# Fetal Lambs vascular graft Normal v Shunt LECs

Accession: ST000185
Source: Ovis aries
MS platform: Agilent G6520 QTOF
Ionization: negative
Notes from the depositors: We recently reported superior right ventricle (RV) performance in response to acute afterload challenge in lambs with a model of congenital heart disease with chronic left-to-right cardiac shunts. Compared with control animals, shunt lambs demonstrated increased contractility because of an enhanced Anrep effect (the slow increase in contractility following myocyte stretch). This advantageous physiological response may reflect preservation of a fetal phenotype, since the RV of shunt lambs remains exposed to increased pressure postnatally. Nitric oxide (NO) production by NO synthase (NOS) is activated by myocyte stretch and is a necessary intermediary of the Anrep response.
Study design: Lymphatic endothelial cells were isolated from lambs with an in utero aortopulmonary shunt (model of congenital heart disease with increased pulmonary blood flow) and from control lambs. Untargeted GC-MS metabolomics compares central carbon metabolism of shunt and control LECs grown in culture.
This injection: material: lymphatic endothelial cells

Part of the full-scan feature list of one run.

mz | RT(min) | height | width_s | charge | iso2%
244.965 | 28.87 | 4.2e3 | 155 | - | -
235.021 | 28.87 | 3.0e3 | 9 | - | -
192.994 | 28.98 | 1.9e3 | 6 | - | -
194.903 | 29.07 | 2.6e3 | 8 | - | -
414.860 | 29.07 | 1.7e3 | 29 | - | -
171.138 | 29.08 | 2.2e3 | 74 | - | -
997.012 | 29.08 | 2.0e3 | 28 | - | -
143.107 | 29.12 | 2.2e3 | 157 | - | -
121.035 | 29.13 | 1.7e3 | 21 | - | -
217.002 | 29.17 | 6.0e3 | 165 | - | -
706.993 | 29.18 | 1.7e3 | 50 | - | -
605.997 | 29.20 | 1.9e3 | 166 | - | -
119.036 | 29.22 | 3.0e4 | 822 | - | -
256.236 | 29.22 | 2.1e3 | 103 | - | -
414.856 | 29.22 | 1.9e3 | 17 | - | -
249.015 | 29.23 | 8.1e3 | 131 | - | -
258.920 | 29.23 | 2.1e3 | 49 | - | -
410.857 | 29.23 | 1.9e3 | 108 | - | -
141.016 | 29.25 | 2.1e3 | 246 | - | -
408.861 | 29.25 | 1.9e3 | 69 | - | -
151.055 | 29.27 | 4.8e3 | 109 | - | -
276.946 | 29.28 | 1.7e3 | 133 | - | -
157.123 | 29.33 | 3.6e3 | 160 | - | -
279.232 | 29.37 | 7.1e3 | 164 | - | -
300.991 | 29.37 | 3.9e3 | 115 | - | -
176.046 | 29.40 | 2.6e3 | 13 | - | -
994.030 | 29.40 | 2.2e3 | 27 | - | -
171.139 | 29.40 | 2.1e3 | 11 | - | -
966.000 | 29.42 | 5.6e4 | 90 | 1 | 14
982.993 | 29.42 | 3.0e4 | 90 | 1 | -
955.971 | 29.42 | 1.8e4 | 90 | 1 | 35
281.248 | 29.42 | 1.1e4 | 161 | - | -
240.969 | 29.42 | 1.0e4 | 171 | - | -
996.010 | 29.42 | 7.9e3 | 90 | - | -
1031.980 | 29.42 | 2.5e3 | 79 | 1 | -
176.070 | 29.50 | 3.0e3 | 6 | - | -
194.933 | 29.50 | 1.8e3 | 20 | - | -
171.162 | 29.52 | 2.0e3 | 4 | - | -
255.269 | 29.55 | 5.9e3 | 5 | - | -
157.146 | 29.55 | 2.3e3 | 6 | - | -
